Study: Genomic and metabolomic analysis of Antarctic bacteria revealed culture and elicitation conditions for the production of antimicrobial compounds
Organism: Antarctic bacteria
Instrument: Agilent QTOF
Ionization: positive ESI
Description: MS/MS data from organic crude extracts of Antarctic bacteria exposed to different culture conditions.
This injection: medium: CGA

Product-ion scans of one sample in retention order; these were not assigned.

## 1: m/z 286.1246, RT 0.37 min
58.065 / 4.0
67.040 / 35.6
80.046 / 100.0
80.950 / 54.8
84.048 / 27.8
91.053 / 63.4
94.977 / 7.4
111.918 / 88.6
155.082 / 23.8

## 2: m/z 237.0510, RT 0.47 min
51.944 / 37.1
52.034 / 38.3
53.037 / 26.8
53.939 / 44.7
56.964 / 51.3
65.041 / 28.9
67.033 / 36.7
67.045 / 31.6
67.056 / 32.3
71.936 / 61.6
72.935 / 100.0
75.025 / 46.9
81.043 / 31.4
82.052 / 31.9
92.942 / 21.8
122.097 / 48.0
140.046 / 42.1
141.066 / 28.0

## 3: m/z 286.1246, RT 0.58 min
60.986 / 45.3
68.058 / 77.2
77.041 / 59.2
98.909 / 31.0
111.037 / 53.0
114.016 / 10.4
114.064 / 20.3
115.058 / 18.1
128.051 / 34.2
152.028 / 100.0
173.111 / 7.1

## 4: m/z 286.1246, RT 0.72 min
52.946 / 10.1
56.964 / 38.3
83.057 / 47.2
87.038 / 31.2
93.043 / 21.0
94.043 / 25.1
98.021 / 52.8
123.053 / 34.7
142.871 / 3.4
145.083 / 100.0

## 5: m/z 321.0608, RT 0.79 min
58.995 / 36.9
61.010 / 100.0
63.003 / 9.6
75.022 / 27.7
78.031 / 23.3
79.051 / 34.7
85.074 / 27.9
89.033 / 28.8
94.052 / 8.9
97.062 / 40.6
103.026 / 15.0
107.052 / 12.3
115.052 / 24.6
117.055 / 14.9
131.065 / 14.0
140.046 / 28.2
150.050 / 24.0
157.078 / 14.1

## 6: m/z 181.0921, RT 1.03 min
50.008 / 21.9
51.017 / 100.0
52.024 / 58.9
52.997 / 19.6
53.033 / 10.5
55.011 / 16.0
62.007 / 10.7
63.016 / 38.5
64.023 / 13.0
65.031 / 44.4
66.034 / 14.2
70.055 / 19.2
74.007 / 17.7
77.029 / 32.6
78.034 / 11.8
79.045 / 7.5
91.042 / 15.2
95.006 / 10.0

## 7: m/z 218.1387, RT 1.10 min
54.015 / 100.0
55.022 / 72.3
65.005 / 24.6
67.019 / 31.5
69.040 / 19.3
70.040 / 13.8
71.048 / 12.4
72.928 / 22.0
77.030 / 25.0
80.037 / 23.2
81.021 / 41.9
82.027 / 13.9
83.032 / 16.1
106.030 / 17.3
108.032 / 87.0
119.024 / 17.7
133.033 / 10.6
215.097 / 33.0

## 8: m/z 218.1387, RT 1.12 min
54.016 / 72.4
54.026 / 100.0
55.009 / 12.4
55.022 / 95.2
55.933 / 21.0
56.032 / 39.0
56.934 / 32.9
56.958 / 26.2
67.018 / 34.9
69.035 / 88.1
81.023 / 75.3
89.027 / 28.8
91.043 / 17.2
92.009 / 44.7
93.043 / 35.0
108.030 / 37.3
157.057 / 4.0

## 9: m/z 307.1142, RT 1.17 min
55.927 / 12.2
64.022 / 9.6
77.030 / 100.0
79.046 / 13.8
80.041 / 11.3
81.062 / 8.7
83.063 / 9.8
92.011 / 11.0
95.940 / 20.5
101.025 / 14.0
106.051 / 14.8
108.947 / 13.1
121.968 / 13.3
132.058 / 12.1
141.973 / 26.8
196.047 / 12.7
236.085 / 10.3
262.096 / 11.5

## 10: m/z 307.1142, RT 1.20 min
63.935 / 31.0
67.045 / 47.4
69.929 / 36.6
70.055 / 24.7
77.029 / 100.0
98.049 / 59.6
111.880 / 31.6
123.969 / 32.5
185.960 / 31.1

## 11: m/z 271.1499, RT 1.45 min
51.935 / 47.9
55.048 / 78.0
67.050 / 38.9
70.055 / 39.4
72.926 / 100.0
90.029 / 16.6
91.047 / 54.8
115.044 / 45.3
173.029 / 66.4
224.084 / 20.8
229.101 / 6.1
243.066 / 19.1

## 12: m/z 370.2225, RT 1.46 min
65.032 / 33.2
66.039 / 20.7
92.038 / 61.6
117.044 / 59.5
130.051 / 100.0
131.057 / 39.2
132.027 / 21.6
132.057 / 31.6
133.032 / 22.1
143.056 / 24.1
144.066 / 35.9
167.053 / 21.2
207.067 / 20.3
208.073 / 28.7
221.085 / 37.6
233.083 / 20.0
237.077 / 25.6
247.094 / 21.2

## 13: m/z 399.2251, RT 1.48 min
57.064 / 48.0
61.020 / 42.5
79.045 / 58.5
92.038 / 33.4
105.044 / 39.4
117.044 / 67.8
134.045 / 35.2
166.048 / 41.5
167.056 / 34.4
179.049 / 31.1
180.065 / 37.8
181.058 / 41.2
182.064 / 100.0
206.059 / 40.3
207.069 / 63.7
208.071 / 42.1
234.081 / 34.9
235.068 / 49.0

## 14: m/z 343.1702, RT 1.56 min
55.012 / 57.1
57.029 / 55.9
59.003 / 54.2
67.046 / 66.5
77.033 / 72.9
86.992 / 34.4
89.933 / 16.2
91.046 / 46.3
101.007 / 41.4
103.043 / 41.3
128.990 / 11.7
130.054 / 100.0
142.048 / 54.4
146.068 / 44.1
179.062 / 42.8
216.050 / 50.6
241.047 / 62.7
256.076 / 13.1

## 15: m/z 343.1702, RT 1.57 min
55.047 / 77.6
67.044 / 100.0
155.048 / 29.2
164.992 / 72.4
167.051 / 35.4
172.058 / 33.8
180.059 / 19.1
198.008 / 36.9
212.996 / 4.3

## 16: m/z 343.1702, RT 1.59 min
55.012 / 64.4
55.046 / 100.0
57.061 / 37.4
65.031 / 41.0
70.021 / 27.1
77.032 / 40.2
79.045 / 73.6
82.062 / 53.6
94.029 / 41.8
95.041 / 30.5
104.035 / 41.5
115.043 / 24.8
124.058 / 62.2
180.064 / 36.9
200.040 / 37.3
208.086 / 47.8
217.054 / 23.7
239.064 / 50.2

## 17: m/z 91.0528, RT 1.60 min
50.009 / 100.0
51.017 / 26.8
60.999 / 12.5
62.012 / 9.3
72.999 / 3.1

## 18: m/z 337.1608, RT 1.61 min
53.033 / 45.8
55.046 / 24.0
56.042 / 31.6
65.030 / 52.1
77.030 / 100.0
79.045 / 23.1
93.057 / 23.2
103.037 / 37.9
107.041 / 26.6
108.980 / 23.9
117.041 / 29.9
122.053 / 40.6
131.032 / 43.5
131.075 / 27.3
152.045 / 24.6
182.062 / 33.6
193.058 / 28.8
224.087 / 27.5

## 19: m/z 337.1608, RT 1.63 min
58.952 / 36.1
77.030 / 100.0
78.029 / 37.3
81.059 / 33.7
93.046 / 29.5
106.055 / 24.0
107.047 / 49.0
108.043 / 92.7
114.019 / 28.8
121.042 / 30.1
136.045 / 49.4
143.063 / 56.1
159.054 / 27.6
166.053 / 38.5
181.061 / 41.5
182.067 / 24.8
195.064 / 25.6
233.074 / 42.6

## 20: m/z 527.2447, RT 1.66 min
56.045 / 14.9
61.022 / 22.8
71.051 / 17.8
72.074 / 63.2
74.049 / 69.6
95.071 / 41.3
97.028 / 22.0
126.113 / 24.9
127.075 / 19.4
136.063 / 100.0
147.069 / 33.5
153.085 / 15.8
155.104 / 15.7
156.114 / 23.6
159.001 / 26.2
167.053 / 15.6
206.863 / 16.0
320.140 / 26.0

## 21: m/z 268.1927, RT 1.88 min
65.032 / 25.7
66.038 / 20.0
77.029 / 90.3
80.040 / 41.7
91.043 / 46.5
92.040 / 25.5
106.052 / 26.2
107.047 / 56.6
115.041 / 29.9
118.052 / 82.9
128.033 / 16.3
128.043 / 34.1
139.039 / 16.0
166.046 / 23.4
167.054 / 92.6
168.061 / 100.0
169.064 / 15.3
182.076 / 17.2

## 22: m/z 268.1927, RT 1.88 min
53.031 / 14.8
65.034 / 23.0
66.040 / 37.1
77.029 / 64.4
80.040 / 15.2
91.044 / 55.9
106.054 / 10.6
118.052 / 100.0
119.055 / 25.5
127.039 / 11.8
129.057 / 10.7
139.040 / 17.1
156.061 / 11.5
166.044 / 23.2
167.055 / 51.3
168.061 / 40.3
181.059 / 10.7
182.074 / 20.3

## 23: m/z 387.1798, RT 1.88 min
53.033 / 3.7
65.033 / 3.3
77.031 / 42.1
78.035 / 3.7
79.046 / 42.0
91.044 / 5.5
103.043 / 19.0
104.048 / 3.8
105.059 / 100.0
106.060 / 8.9

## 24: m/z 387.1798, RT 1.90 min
51.016 / 3.7
77.030 / 48.5
78.032 / 5.6
79.044 / 40.0
80.048 / 6.5
91.042 / 10.0
92.047 / 3.7
93.058 / 4.0
103.040 / 21.7
104.045 / 5.8
105.057 / 100.0
106.060 / 8.9

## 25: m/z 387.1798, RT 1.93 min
51.017 / 4.3
65.030 / 4.1
77.030 / 44.6
78.035 / 3.3
79.045 / 40.4
91.045 / 7.0
103.043 / 20.6
105.059 / 100.0
106.061 / 10.3

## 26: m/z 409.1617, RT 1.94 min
139.021 / 19.6
168.063 / 100.0
168.098 / 4.3
243.065 / 31.6

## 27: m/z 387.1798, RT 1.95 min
77.030 / 44.0
79.045 / 45.1
91.044 / 4.7
103.043 / 18.1
105.058 / 100.0
106.062 / 7.2

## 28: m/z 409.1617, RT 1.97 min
57.025 / 49.1
71.039 / 54.3
105.057 / 71.6
117.040 / 66.9
129.053 / 100.0
136.061 / 24.3
148.017 / 40.6
232.046 / 50.5

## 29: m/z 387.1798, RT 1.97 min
51.016 / 9.8
65.034 / 3.1
77.030 / 49.4
78.032 / 7.5
79.046 / 52.2
80.048 / 3.6
91.043 / 11.0
103.042 / 34.3
105.058 / 100.0
106.061 / 13.2

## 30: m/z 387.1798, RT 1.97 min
77.030 / 43.5
79.045 / 39.1
88.012 / 3.7
91.044 / 10.8
103.042 / 19.5
105.058 / 100.0
106.061 / 8.4

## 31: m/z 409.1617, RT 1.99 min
56.974 / 58.5
77.052 / 90.9
79.065 / 14.9
91.069 / 25.4
104.064 / 100.0
105.087 / 22.1
132.084 / 34.2
171.128 / 12.3
182.131 / 52.9
204.114 / 19.6
217.134 / 10.1
227.115 / 53.6
243.133 / 31.8

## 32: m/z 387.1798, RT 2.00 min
51.032 / 6.6
77.052 / 30.6
78.055 / 3.4
79.068 / 39.5
91.069 / 7.2
103.072 / 16.0
105.088 / 100.0
106.090 / 7.6

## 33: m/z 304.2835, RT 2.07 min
55.050 / 19.8
56.043 / 100.0
57.064 / 30.0
58.058 / 35.5
58.066 / 30.4
60.036 / 7.6
69.061 / 22.1
88.064 / 45.8
121.043 / 18.2
132.075 / 26.4

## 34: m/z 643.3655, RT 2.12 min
55.052 / 85.7
62.980 / 27.5
67.053 / 28.8
69.068 / 92.2
79.056 / 26.6
91.056 / 20.6
93.066 / 14.7
95.084 / 37.1
98.095 / 74.8
105.073 / 100.0
109.065 / 59.0
109.099 / 48.7
133.172 / 17.3
158.107 / 17.3
249.129 / 15.1
292.181 / 59.5
387.217 / 19.2
428.182 / 13.8

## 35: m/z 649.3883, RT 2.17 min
62.981 / 100.0
104.991 / 13.4
177.049 / 61.3
178.047 / 7.9
205.081 / 5.4
315.129 / 3.8

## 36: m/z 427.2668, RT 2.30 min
55.052 / 17.5
57.073 / 60.5
67.051 / 64.8
69.056 / 26.2
77.035 / 52.4
86.084 / 24.5
91.055 / 100.0
93.070 / 37.2
102.035 / 12.6
105.071 / 49.2
116.063 / 9.7
127.058 / 25.2
130.094 / 27.9
170.080 / 13.0
245.109 / 31.4
311.045 / 45.2
351.163 / 39.5
357.227 / 28.7

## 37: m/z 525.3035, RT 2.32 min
55.047 / 17.5
57.063 / 100.0
58.069 / 7.9
60.046 / 4.7
69.061 / 16.7
70.055 / 23.9
71.053 / 7.4
71.076 / 33.8
79.045 / 16.2
85.017 / 6.6
85.090 / 23.6
87.037 / 6.9
88.065 / 6.9
89.050 / 29.1
97.015 / 5.6
105.033 / 8.1
146.039 / 5.7
479.342 / 5.8

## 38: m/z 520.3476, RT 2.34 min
55.031 / 52.6
57.009 / 25.8
57.045 / 11.8
59.026 / 7.4
67.026 / 34.8
69.040 / 5.9
71.020 / 100.0
79.022 / 6.2
81.037 / 31.1
83.015 / 7.2
83.051 / 22.2
84.993 / 40.8
91.015 / 6.2
93.030 / 11.6
95.046 / 30.2
97.060 / 11.3
107.042 / 10.8
133.043 / 6.0

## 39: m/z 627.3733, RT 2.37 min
57.031 / 43.6
69.067 / 32.8
71.010 / 15.6
71.046 / 84.8
79.052 / 34.8
83.086 / 64.3
85.022 / 37.0
95.084 / 76.5
110.064 / 52.1
111.074 / 32.8
153.135 / 53.5
169.037 / 100.0
229.138 / 38.6
237.140 / 28.6
258.114 / 24.1
383.195 / 18.2
407.266 / 16.1
515.691 / 42.5

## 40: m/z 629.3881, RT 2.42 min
55.051 / 84.1
59.046 / 49.2
67.053 / 85.5
70.063 / 38.1
71.049 / 23.2
73.028 / 37.7
85.022 / 4.6
93.076 / 34.7
126.086 / 100.0
169.050 / 12.9
187.047 / 46.2
187.070 / 61.6
198.107 / 56.3
267.150 / 46.4
285.165 / 19.8
371.149 / 35.3
494.560 / 33.2

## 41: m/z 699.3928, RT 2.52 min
55.034 / 81.1
71.020 / 55.5
83.016 / 18.1
84.993 / 71.7
85.011 / 18.9
103.001 / 20.8
109.954 / 27.9
110.997 / 38.7
120.012 / 21.0
123.004 / 35.7
129.003 / 30.3
168.978 / 80.1
186.980 / 100.0
237.050 / 52.3
314.973 / 93.2
315.979 / 29.6
332.972 / 37.7
443.919 / 21.8

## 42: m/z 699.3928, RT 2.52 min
70.981 / 16.3
71.019 / 100.0
74.027 / 14.7
84.993 / 64.9
87.007 / 13.6
96.003 / 11.2
102.011 / 13.2
111.000 / 13.3
112.977 / 14.6
168.974 / 31.9
174.036 / 17.8
186.980 / 39.6
221.013 / 12.0
237.051 / 37.7
238.048 / 15.2
272.982 / 13.0
314.972 / 63.7
408.100 / 11.8

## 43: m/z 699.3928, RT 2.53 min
57.009 / 30.8
61.002 / 25.9
70.988 / 35.1
71.019 / 61.4
83.014 / 30.0
84.991 / 73.7
93.029 / 38.5
102.008 / 31.7
111.001 / 43.4
117.000 / 43.9
167.971 / 29.2
168.977 / 42.5
186.980 / 100.0
187.993 / 24.2
272.979 / 29.8
314.966 / 63.0
334.985 / 41.1
383.040 / 26.0

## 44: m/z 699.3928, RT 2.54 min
57.008 / 13.7
69.005 / 69.9
71.019 / 77.1
84.006 / 25.3
84.996 / 100.0
110.997 / 59.7
126.035 / 17.5
158.900 / 12.2
168.977 / 32.3
174.050 / 13.4
186.978 / 33.7
234.093 / 19.2
237.051 / 44.8
238.067 / 16.8
314.985 / 23.3
332.986 / 9.8
363.062 / 19.6
404.985 / 13.2

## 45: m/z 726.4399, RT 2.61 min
55.031 / 24.0
57.046 / 48.4
59.028 / 32.4
71.021 / 14.9
74.032 / 30.1
83.016 / 37.2
84.994 / 15.6
121.014 / 21.2
141.986 / 45.4
150.970 / 17.8
155.023 / 15.8
181.012 / 22.8
212.000 / 100.0
222.946 / 14.7
253.996 / 15.9
339.999 / 44.6
357.989 / 28.5
467.030 / 15.9

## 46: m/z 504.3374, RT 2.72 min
57.047 / 7.5
91.017 / 9.9
94.027 / 9.1
106.021 / 15.9
117.007 / 19.2
118.015 / 50.4
130.011 / 9.0
131.018 / 21.4
132.026 / 100.0
142.017 / 6.6
144.022 / 44.4
145.027 / 53.1
146.038 / 11.5
157.032 / 8.4
158.031 / 47.2
159.037 / 30.7
174.055 / 93.1
175.057 / 9.7

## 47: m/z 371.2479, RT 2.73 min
157.088 / 14.1
158.096 / 4.1
182.097 / 12.1
184.112 / 12.5
325.166 / 7.5
326.176 / 4.0
339.184 / 100.0
340.188 / 29.3
341.192 / 5.8

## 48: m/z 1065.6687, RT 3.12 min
151.035 / 26.5
237.144 / 100.0
239.159 / 46.8
321.163 / 64.3
383.202 / 44.0
385.217 / 22.7
407.274 / 90.4
409.289 / 42.0
535.320 / 62.9
536.320 / 23.8
537.339 / 34.3
553.329 / 81.0
555.343 / 38.1
681.374 / 42.1
682.378 / 23.6
683.392 / 29.0
705.447 / 42.5
707.461 / 26.4

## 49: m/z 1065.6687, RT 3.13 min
169.045 / 24.6
237.146 / 91.6
239.160 / 53.1
321.167 / 49.2
339.174 / 31.2
383.201 / 53.3
385.214 / 40.7
407.275 / 90.9
409.289 / 38.3
535.319 / 100.0
536.324 / 27.2
537.337 / 52.9
553.332 / 93.8
555.345 / 62.7
681.376 / 83.3
683.389 / 32.1
705.448 / 52.4
706.446 / 26.4

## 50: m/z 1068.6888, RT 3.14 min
151.035 / 27.1
153.122 / 23.9
237.142 / 86.4
239.158 / 100.0
321.168 / 37.7
385.215 / 41.9
386.214 / 26.7
407.275 / 31.4
408.270 / 36.8
409.287 / 65.3
410.288 / 29.6
537.338 / 41.3
553.329 / 40.3
555.347 / 43.2
556.347 / 36.6
556.372 / 36.4
557.344 / 23.5
706.454 / 29.9

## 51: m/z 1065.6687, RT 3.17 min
153.125 / 37.7
169.045 / 24.0
237.142 / 100.0
321.163 / 82.1
322.167 / 19.6
339.174 / 32.4
383.200 / 57.7
385.214 / 17.7
407.270 / 51.0
409.291 / 27.5
535.321 / 79.9
537.332 / 46.6
681.375 / 98.3
682.382 / 41.2
683.382 / 20.4
705.447 / 55.4
706.445 / 24.8
707.465 / 22.3

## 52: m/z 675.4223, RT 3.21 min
55.079 / 17.0
67.082 / 18.2
70.095 / 100.0
81.103 / 20.1
97.100 / 19.5
105.110 / 32.6
111.089 / 18.0
114.098 / 13.9
121.115 / 11.6
134.153 / 20.1
162.069 / 10.9
174.198 / 27.9
209.177 / 16.2
212.227 / 14.8
256.301 / 11.2
295.238 / 9.9
424.441 / 14.3
562.805 / 14.4

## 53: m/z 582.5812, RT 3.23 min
55.077 / 25.8
56.074 / 4.6
69.098 / 30.3
70.094 / 98.2
71.099 / 3.9
73.058 / 4.8
79.085 / 10.5
81.103 / 6.2
84.114 / 11.1
85.098 / 7.6
86.098 / 4.3
87.080 / 6.6
88.112 / 100.0
95.123 / 5.2
102.133 / 15.5
106.129 / 21.3
266.250 / 6.8
495.547 / 5.0

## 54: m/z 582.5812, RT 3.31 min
55.078 / 43.6
56.083 / 14.0
68.084 / 12.7
69.099 / 18.6
70.094 / 100.0
73.058 / 16.6
74.062 / 8.4
79.091 / 9.6
81.100 / 7.5
88.112 / 94.3
93.106 / 11.1
95.126 / 18.4
102.137 / 33.1
106.130 / 30.2
395.413 / 8.2
396.401 / 5.2
555.582 / 6.0
560.198 / 5.1

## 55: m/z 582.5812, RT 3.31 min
55.077 / 38.2
56.078 / 10.6
68.075 / 8.1
68.089 / 7.0
69.100 / 36.5
70.095 / 100.0
73.056 / 16.1
81.105 / 5.7
83.118 / 9.0
88.113 / 68.1
89.119 / 7.4
95.125 / 24.9
102.136 / 7.2
106.130 / 15.6
109.149 / 8.0
291.296 / 8.6
395.404 / 8.0
492.807 / 5.1

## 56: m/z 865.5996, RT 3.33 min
57.070 / 4.7
71.082 / 17.7
167.073 / 5.5
169.045 / 24.5
187.052 / 8.9
237.143 / 100.0
238.146 / 17.8
299.322 / 9.7
383.194 / 11.4
384.214 / 9.2
385.192 / 8.4
387.274 / 9.4
410.286 / 4.8
498.227 / 6.2
505.372 / 10.5
667.468 / 5.4
851.476 / 10.9
865.591 / 6.5
